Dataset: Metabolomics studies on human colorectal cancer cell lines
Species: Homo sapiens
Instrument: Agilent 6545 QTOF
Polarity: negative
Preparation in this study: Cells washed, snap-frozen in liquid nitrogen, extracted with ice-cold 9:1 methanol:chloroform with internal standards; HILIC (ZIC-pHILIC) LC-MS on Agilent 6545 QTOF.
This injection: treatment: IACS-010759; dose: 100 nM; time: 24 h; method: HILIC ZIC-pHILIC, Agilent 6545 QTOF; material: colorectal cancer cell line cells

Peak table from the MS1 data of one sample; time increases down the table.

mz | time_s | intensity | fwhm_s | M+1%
231.005 | 1327 | 2.2e3 | 48 | -
270.939 | 1329 | 2.8e3 | 68 | -
828.989 | 1329 | 2.8e3 | 713 | -
394.998 | 1331 | 2.3e3 | 5 | -
116.941 | 1331 | 2.1e3 | 11 | -
115.934 | 1332 | 3.4e3 | 174 | -
260.880 | 1332 | 2.5e3 | 19 | -
244.906 | 1333 | 3.8e3 | 85 | -
138.955 | 1333 | 2.5e3 | 11 | -
78.978 | 1333 | 3.0e3 | 34 | -
163.988 | 1333 | 2.2e3 | 44 | -
204.913 | 1334 | 6.3e3 | 78 | -
189.031 | 1334 | 2.5e3 | 17 | -
331.001 | 1335 | 2.5e3 | 85 | -
417.096 | 1336 | 8.1e3 | 12 | -
133.029 | 1336 | 2.4e3 | 9 | -
494.994 | 1337 | 2.6e3 | 5 | -
115.921 | 1338 | 5.9e3 | 187 | -
352.098 | 1339 | 5.9e3 | 13 | -
294.896 | 1339 | 2.4e3 | 32 | -
210.990 | 1339 | 2.9e3 | 121 | -
310.876 | 1341 | 3.4e3 | 48 | -
139.013 | 1341 | 2.8e3 | 15 | -
418.099 | 1341 | 2.8e3 | 33 | -
366.926 | 1341 | 2.6e3 | 22 | -
96.990 | 1343 | 4.5e3 | 3 | -
199.954 | 1343 | 2.3e3 | 170 | -
128.035 | 1344 | 2.2e3 | 55 | -
233.040 | 1345 | 2.2e3 | 20 | -
416.089 | 1346 | 4.1e3 | 116 | -
138.955 | 1346 | 2.7e3 | 6 | -
353.079 | 1347 | 3.7e3 | 94 | -
337.926 | 1347 | 2.5e3 | 18 | -
293.176 | 1348 | 2.3e3 | 78 | -
214.914 | 1348 | 3.0e3 | 32 | -
288.970 | 1349 | 6.0e3 | 132 | -
294.900 | 1349 | 3.1e3 | 14 | -
231.005 | 1349 | 2.4e3 | 28 | -
138.986 | 1350 | 6.2e3 | 70 | -
155.962 | 1351 | 6.7e3 | 151 | -
292.911 | 1352 | 7.8e3 | 11 | -
258.941 | 1352 | 4.9e3 | 141 | -
128.022 | 1352 | 3.2e3 | 92 | -
210.972 | 1352 | 4.9e3 | 145 | -
373.083 | 1353 | 3.0e3 | 43 | -
174.971 | 1354 | 8.4e3 | 11 | -
366.927 | 1354 | 3.5e3 | 89 | -
234.924 | 1355 | 7.9e3 | 45 | -
92.025 | 1355 | 2.4e3 | 20 | -
204.930 | 1356 | 3.2e3 | 9 | -
238.979 | 1356 | 4.1e3 | 162 | -
77.981 | 1357 | 3.2e3 | 212 | -
310.876 | 1358 | 2.7e3 | 17 | -
325.184 | 1358 | 2.2e3 | 35 | -
156.947 | 1359 | 9.0e3 | 53 | -
239.158 | 1359 | 2.7e3 | 111 | -
311.903 | 1359 | 2.1e3 | 20 | -
188.956 | 1360 | 2.5e3 | 32 | -
394.998 | 1360 | 2.5e3 | 9 | -
228.950 | 1360 | 2.2e3 | 97 | -
120.053 | 1361 | 5.5e3 | 7 | -
238.998 | 1361 | 2.1e3 | 46 | -
122.968 | 1362 | 5.6e3 | 161 | -
189.046 | 1362 | 2.2e3 | 7 | -
331.001 | 1362 | 2.1e3 | 22 | -
289.950 | 1362 | 2.1e3 | 50 | -
78.978 | 1364 | 3.2e3 | 24 | -
89.000 | 1364 | 2.4e3 | 90 | -
139.000 | 1364 | 2.9e3 | 5 | -
352.098 | 1365 | 6.8e3 | 16 | -
204.931 | 1365 | 2.3e3 | 38 | -
188.052 | 1366 | 2.9e3 | 99 | -
380.976 | 1366 | 2.7e3 | 76 | -
312.899 | 1367 | 2.5e3 | 20 | -
417.096 | 1367 | 1.0e4 | 9 | -
144.045 | 1368 | 3.6e3 | 191 | -
139.013 | 1368 | 2.8e3 | 3 | -
281.003 | 1368 | 2.5e3 | 17 | -
233.942 | 1369 | 5.2e3 | 148 | -
293.891 | 1369 | 4.5e3 | 96 | -
214.914 | 1369 | 4.0e3 | 80 | -
188.035 | 1371 | 4.5e3 | 177 | -
214.932 | 1371 | 2.1e3 | 16 | -
302.927 | 1371 | 2.1e3 | 62 | -
100.946 | 1371 | 2.1e3 | 56 | -
287.953 | 1372 | 3.5e3 | 110 | -
223.170 | 1372 | 2.6e3 | 78 | -
418.100 | 1373 | 2.7e3 | 9 | -
188.939 | 1373 | 5.4e3 | 123 | -
257.925 | 1374 | 3.1e3 | 23 | -
137.987 | 1374 | 2.7e3 | 191 | -
807.990 | 1375 | 2.7e3 | 448 | -
139.015 | 1375 | 2.2e3 | 11 | -
120.053 | 1376 | 5.2e3 | 10 | -
197.975 | 1376 | 2.2e3 | 61 | -
289.952 | 1376 | 2.1e3 | 10 | -
234.922 | 1377 | 6.8e3 | 8 | -
293.176 | 1377 | 2.7e3 | 70 | -
188.955 | 1377 | 3.1e3 | 60 | -
233.039 | 1377 | 2.1e3 | 86 | -
156.945 | 1378 | 8.8e3 | 5 | -
313.931 | 1378 | 7.5e3 | 129 | -
156.960 | 1378 | 5.1e3 | 5 | -
391.908 | 1378 | 3.6e3 | 91 | -
195.923 | 1378 | 2.1e3 | 41 | -
147.029 | 1379 | 2.2e3 | 60 | -
310.922 | 1379 | 4.2e3 | 4 | 31
257.928 | 1381 | 2.7e3 | 16 | -
228.932 | 1381 | 3.9e3 | 97 | -
231.005 | 1382 | 2.3e3 | 37 | -
245.918 | 1382 | 2.2e3 | 112 | -
293.912 | 1383 | 2.4e3 | 16 | -
444.997 | 1383 | 2.3e3 | 26 | -
234.924 | 1384 | 7.4e3 | 76 | -
198.971 | 1384 | 6.0e3 | 551 | -
310.876 | 1384 | 2.8e3 | 14 | -
95.992 | 1385 | 6.4e3 | 122 | -
311.168 | 1385 | 2.5e3 | 78 | -
294.901 | 1387 | 4.1e3 | 108 | -
417.096 | 1388 | 9.3e3 | 8 | -
313.952 | 1388 | 4.1e3 | 24 | -
394.998 | 1388 | 2.5e3 | 20 | -
469.944 | 1389 | 2.7e3 | 162 | -
235.007 | 1389 | 2.3e3 | 124 | -
603.990 | 1389 | 2.2e3 | 15 | -
281.002 | 1389 | 2.3e3 | 6 | -
242.961 | 1390 | 4.1e3 | 199 | -
132.923 | 1390 | 3.1e3 | 165 | -
416.112 | 1390 | 2.7e3 | 49 | -
292.911 | 1391 | 8.9e3 | 41 | -
435.107 | 1391 | 3.0e3 | 27 | -
350.869 | 1392 | 2.6e3 | 37 | -
311.901 | 1394 | 2.5e3 | 80 | -
352.098 | 1394 | 5.2e3 | 18 | -
156.947 | 1395 | 8.9e3 | 74 | -
326.053 | 1396 | 2.4e3 | 14 | -
223.170 | 1396 | 2.5e3 | 62 | -
394.998 | 1397 | 2.2e3 | 11 | -
337.927 | 1399 | 2.1e3 | 29 | -
137.951 | 1400 | 2.2e3 | 106 | -
310.876 | 1400 | 2.6e3 | 58 | -
154.077 | 1400 | 2.4e3 | 11 | -
214.931 | 1400 | 2.2e3 | 40 | -
310.902 | 1401 | 9.6e3 | 132 | -
234.941 | 1401 | 3.5e3 | 8 | -
310.923 | 1402 | 4.2e3 | 9 | -
350.866 | 1402 | 2.5e3 | 5 | -
144.061 | 1403 | 2.2e3 | 164 | -
196.921 | 1404 | 3.2e3 | 17 | -
133.014 | 1405 | 3.1e3 | 128 | -
293.912 | 1405 | 2.3e3 | 50 | -
326.031 | 1406 | 3.6e3 | 113 | -
418.099 | 1406 | 3.3e3 | 18 | -
370.869 | 1406 | 2.9e3 | 121 | -
139.014 | 1407 | 2.2e3 | 32 | -
350.870 | 1408 | 2.7e3 | 5 | -
312.900 | 1408 | 2.5e3 | 55 | -
326.036 | 1409 | 2.9e3 | 8 | -
233.924 | 1410 | 9.9e3 | 150 | -
313.952 | 1411 | 3.8e3 | 42 | -
154.078 | 1414 | 2.3e3 | 26 | -
417.096 | 1415 | 9.5e3 | 18 | -
137.936 | 1415 | 3.7e3 | 124 | -
122.983 | 1415 | 2.9e3 | 145 | -
189.033 | 1415 | 2.5e3 | 37 | -
336.898 | 1418 | 4.3e3 | 179 | -
257.926 | 1418 | 2.8e3 | 30 | -
418.099 | 1418 | 2.5e3 | 10 | -
100.946 | 1420 | 2.1e3 | 42 | -
435.107 | 1421 | 2.9e3 | 12 | -
292.911 | 1423 | 6.9e3 | 15 | -
310.923 | 1423 | 4.6e3 | 8 | -
78.977 | 1425 | 2.8e3 | 79 | -
418.099 | 1427 | 3.1e3 | 8 | -
178.911 | 1427 | 2.6e3 | 34 | -
178.894 | 1427 | 2.5e3 | 11 | -
100.933 | 1429 | 3.5e3 | 87 | -
328.924 | 1429 | 2.4e3 | 42 | -
352.098 | 1429 | 3.3e3 | 18 | -
178.906 | 1429 | 2.4e3 | 8 | -
118.941 | 1430 | 2.4e3 | 7 | -
270.889 | 1433 | 4.2e3 | 60 | -
603.986 | 1434 | 2.5e3 | 9 | -
156.960 | 1435 | 4.3e3 | 5 | -
156.945 | 1435 | 7.2e3 | 5 | -
178.910 | 1436 | 3.6e3 | 41 | -
197.906 | 1438 | 3.1e3 | 26 | -
174.900 | 1438 | 2.7e3 | 17 | -
352.860 | 1440 | 3.5e3 | 68 | -
350.882 | 1440 | 6.1e3 | 26 | -
326.032 | 1441 | 3.3e3 | 9 | -
270.908 | 1441 | 2.3e3 | 16 | -
1116.907 | 1442 | 2.3e3 | 101 | -
214.934 | 1442 | 2.2e3 | 6 | -
96.990 | 1443 | 5.7e3 | 17 | -
118.929 | 1444 | 5.4e3 | 49 | -
174.901 | 1446 | 2.5e3 | 57 | -
326.035 | 1446 | 2.8e3 | 3 | -
188.954 | 1446 | 2.3e3 | 5 | -
117.942 | 1448 | 7.5e3 | 55 | -
1037.930 | 1448 | 4.1e3 | 66 | -
313.952 | 1449 | 2.6e3 | 14 | -
274.886 | 1450 | 9.0e3 | 80 | -
197.907 | 1450 | 2.8e3 | 20 | -
428.838 | 1450 | 2.6e3 | 47 | -
270.908 | 1450 | 2.4e3 | 18 | -
241.965 | 1451 | 2.7e3 | 93 | -
234.940 | 1451 | 2.7e3 | 9 | -
259.921 | 1451 | 2.1e3 | 38 | -
273.903 | 1452 | 8.3e3 | 48 | -
1115.906 | 1452 | 5.1e3 | 108 | -
159.908 | 1452 | 4.4e3 | 57 | -
351.882 | 1453 | 2.2e3 | 16 | -
178.894 | 1455 | 3.4e3 | 32 | -
114.947 | 1456 | 4.3e3 | 54 | -
114.934 | 1457 | 9.2e3 | 55 | -
177.912 | 1457 | 4.0e3 | 43 | -
192.927 | 1458 | 8.8e3 | 62 | -
242.961 | 1458 | 4.1e3 | 124 | -
242.980 | 1458 | 2.4e3 | 227 | -
313.952 | 1459 | 2.5e3 | 10 | -
418.099 | 1461 | 2.6e3 | 27 | -
159.892 | 1462 | 7.8e3 | 57 | -
199.954 | 1465 | 2.4e3 | 5 | -
198.970 | 1468 | 5.4e3 | 6 | -
120.053 | 1469 | 4.8e3 | 16 | -
292.911 | 1469 | 4.6e3 | 5 | -
178.893 | 1470 | 2.8e3 | 5 | -
417.095 | 1471 | 9.6e3 | 4 | -
177.912 | 1471 | 3.0e3 | 12 | -
326.054 | 1472 | 2.2e3 | 5 | -
273.903 | 1473 | 5.4e3 | 9 | -
197.975 | 1474 | 2.5e3 | 88 | -
603.986 | 1475 | 2.3e3 | 5 | -
352.098 | 1475 | 2.2e3 | 30 | -
326.035 | 1475 | 3.4e3 | 12 | -
188.998 | 1475 | 3.2e3 | 88 | -
245.917 | 1475 | 2.1e3 | 104 | -
376.858 | 1478 | 2.5e3 | 24 | -
188.052 | 1479 | 2.1e3 | 57 | -
112.937 | 1479 | 4.7e3 | 18 | -
197.963 | 1479 | 2.4e3 | 5 | -
178.906 | 1480 | 2.3e3 | 15 | -
112.951 | 1480 | 2.2e3 | 24 | -
78.978 | 1481 | 2.4e3 | 34 | -
250.967 | 1481 | 2.3e3 | 21 | -
326.031 | 1482 | 4.5e3 | 28 | -
258.940 | 1482 | 3.5e3 | 6 | -
316.888 | 1482 | 2.1e3 | 29 | -
174.972 | 1483 | 2.8e3 | 5 | -
416.088 | 1484 | 4.1e3 | 124 | -
411.111 | 1485 | 2.1e3 | 5 | -
314.886 | 1486 | 2.7e3 | 70 | -
118.927 | 1486 | 2.5e3 | 9 | -
326.035 | 1489 | 3.2e3 | 20 | -
177.911 | 1489 | 2.7e3 | 10 | -
466.892 | 1492 | 3.0e3 | 18 | -
147.029 | 1492 | 2.1e3 | 39 | -
436.109 | 1493 | 3.7e3 | 14 | -
373.082 | 1494 | 3.4e3 | 56 | -
373.103 | 1494 | 2.2e3 | 24 | -
121.043 | 1495 | 2.2e3 | 34 | -
376.858 | 1495 | 2.2e3 | 57 | -
335.036 | 1496 | 2.3e3 | 4 | -
344.062 | 1497 | 2.8e3 | 32 | -
253.038 | 1498 | 2.1e3 | 6 | -
257.924 | 1498 | 2.4e3 | 21 | -
273.904 | 1499 | 3.2e3 | 7 | -
336.866 | 1499 | 2.2e3 | 116 | -
232.930 | 1500 | 6.0e3 | 3 | -
88.988 | 1501 | 3.9e3 | 40 | -
329.092 | 1501 | 3.0e3 | 56 | -
139.001 | 1501 | 2.5e3 | 41 | -
198.968 | 1504 | 6.6e3 | 18 | -
197.958 | 1504 | 2.9e3 | 7 | -
409.924 | 1504 | 2.8e3 | 4 | -
254.919 | 1504 | 2.7e3 | 60 | -
178.906 | 1504 | 2.2e3 | 41 | -
303.543 | 1505 | 2.1e3 | 40 | -
198.954 | 1506 | 9.7e3 | 18 | -
336.899 | 1507 | 3.0e3 | 9 | -
418.099 | 1508 | 3.7e3 | 14 | -
334.543 | 1509 | 2.3e3 | 38 | -
233.039 | 1509 | 2.3e3 | 12 | -
258.940 | 1510 | 3.6e3 | 45 | -
273.902 | 1511 | 3.3e3 | 10 | -
145.113 | 1511 | 2.7e3 | 18 | -
145.098 | 1511 | 5.3e3 | 16 | -
173.973 | 1511 | 2.2e3 | 50 | -
326.052 | 1511 | 2.2e3 | 5 | -
174.959 | 1512 | 2.6e3 | 11 | -
451.078 | 1512 | 2.1e3 | 31 | -
198.960 | 1513 | 9.1e3 | 7 | -
120.973 | 1514 | 4.9e3 | 164 | -
197.972 | 1515 | 2.2e3 | 5 | -
191.036 | 1515 | 4.7e3 | 54 | -
147.028 | 1515 | 2.3e3 | 26 | -
178.910 | 1515 | 2.1e3 | 13 | -
466.893 | 1517 | 3.6e3 | 19 | -
235.007 | 1517 | 2.5e3 | 8 | -
330.943 | 1517 | 2.3e3 | 8 | -
198.954 | 1519 | 9.3e3 | 18 | -
198.968 | 1519 | 6.7e3 | 14 | -
436.109 | 1519 | 3.7e3 | 14 | -
250.966 | 1519 | 3.4e3 | 101 | -
326.031 | 1519 | 3.1e3 | 7 | -
390.911 | 1519 | 2.2e3 | 18 | -
250.947 | 1521 | 6.0e3 | 154 | -
257.925 | 1521 | 2.2e3 | 39 | -
336.897 | 1523 | 3.0e3 | 18 | -
370.884 | 1524 | 2.3e3 | 33 | -
310.935 | 1525 | 3.1e3 | 8 | -
335.037 | 1525 | 2.4e3 | 14 | -
235.007 | 1525 | 2.2e3 | 80 | -
198.960 | 1525 | 8.8e3 | 26 | -
485.902 | 1525 | 8.2e3 | 5 | -
188.998 | 1525 | 2.2e3 | 74 | -
177.897 | 1526 | 2.1e3 | 8 | -
326.034 | 1527 | 3.0e3 | 20 | -
344.062 | 1527 | 2.5e3 | 9 | -
197.958 | 1527 | 2.7e3 | 14 | -
208.042 | 1528 | 3.2e3 | 51 | -
389.914 | 1528 | 2.6e3 | 49 | -
196.907 | 1533 | 6.6e3 | 32 | -
310.934 | 1534 | 3.5e3 | 11 | -
344.062 | 1534 | 2.7e3 | 7 | -
120.988 | 1536 | 4.3e3 | 162 | -
314.885 | 1536 | 2.9e3 | 89 | -
197.964 | 1536 | 2.3e3 | 5 | -
335.043 | 1536 | 2.1e3 | 5 | -
174.956 | 1537 | 2.5e3 | 41 | -
566.846 | 1540 | 2.1e3 | 73 | -
347.103 | 1541 | 2.4e3 | 71 | -
197.958 | 1542 | 2.8e3 | 13 | -
486.899 | 1542 | 7.7e3 | 3 | -
242.979 | 1544 | 2.2e3 | 11 | -
603.985 | 1544 | 2.1e3 | 28 | -
330.923 | 1545 | 4.6e3 | 130 | 23
336.899 | 1545 | 3.0e3 | 26 | -
418.098 | 1545 | 2.8e3 | 4 | -
112.938 | 1546 | 2.1e3 | 14 | -
78.978 | 1547 | 2.3e3 | 62 | -
335.037 | 1549 | 2.8e3 | 26 | -
273.904 | 1550 | 2.6e3 | 9 | -
376.857 | 1551 | 2.4e3 | 15 | -
242.977 | 1551 | 2.2e3 | 6 | -
329.945 | 1552 | 2.5e3 | 35 | -
390.911 | 1553 | 2.1e3 | 5 | -
198.959 | 1555 | 1.0e4 | 16 | -
255.232 | 1556 | 2.1e3 | 136 | -
326.030 | 1557 | 3.0e3 | 24 | -
329.924 | 1559 | 4.5e3 | 135 | -
196.909 | 1559 | 4.1e3 | 55 | -
242.962 | 1559 | 3.4e3 | 3 | -
195.922 | 1561 | 5.0e3 | 28 | -
197.957 | 1561 | 2.8e3 | 5 | -
418.099 | 1562 | 2.5e3 | 12 | -
191.036 | 1563 | 5.3e3 | 108 | -
268.009 | 1563 | 3.3e3 | 114 | -
411.112 | 1563 | 2.2e3 | 8 | -
510.875 | 1564 | 8.2e3 | 129 | -
390.911 | 1565 | 2.5e3 | 11 | -
344.062 | 1566 | 3.0e3 | 21 | 30
302.929 | 1567 | 2.1e3 | 43 | -
174.958 | 1568 | 2.5e3 | 5 | -
198.954 | 1569 | 9.1e3 | 7 | -
198.968 | 1569 | 6.5e3 | 7 | -
173.104 | 1570 | 3.7e3 | 25 | -
173.120 | 1570 | 2.3e3 | 14 | -
96.960 | 1571 | 8.0e3 | 110 | -
409.922 | 1572 | 3.7e3 | 5 | -
198.960 | 1573 | 9.2e3 | 6 | -
249.994 | 1573 | 4.7e3 | 45 | -
335.035 | 1573 | 2.9e3 | 11 | -
311.913 | 1573 | 2.2e3 | 111 | -
232.930 | 1573 | 6.8e3 | 53 | -
563.884 | 1573 | 3.2e3 | 5 | -
432.897 | 1573 | 2.8e3 | 136 | -
258.940 | 1574 | 3.6e3 | 39 | -
326.051 | 1574 | 2.8e3 | 14 | -
174.955 | 1575 | 2.5e3 | 7 | -
437.088 | 1575 | 2.1e3 | 37 | -
418.098 | 1575 | 3.2e3 | 6 | -
165.019 | 1576 | 4.8e3 | 124 | -
492.863 | 1576 | 3.0e3 | 106 | -
242.979 | 1577 | 2.2e3 | 59 | -
197.958 | 1578 | 3.3e3 | 60 | -
274.912 | 1578 | 3.0e3 | 5 | -
78.971 | 1578 | 3.0e3 | 3 | -
268.993 | 1578 | 2.2e3 | 195 | -
509.878 | 1579 | 2.4e3 | 102 | -
389.891 | 1580 | 6.8e3 | 147 | -
330.943 | 1580 | 2.4e3 | 7 | -
121.044 | 1581 | 2.4e3 | 154 | -
511.875 | 1582 | 3.2e3 | 111 | -
467.891 | 1582 | 2.2e3 | 10 | -
587.855 | 1583 | 3.0e3 | 116 | -
335.041 | 1584 | 3.5e3 | 8 | -
165.037 | 1586 | 3.4e3 | 126 | -
436.110 | 1586 | 5.9e3 | 7 | -
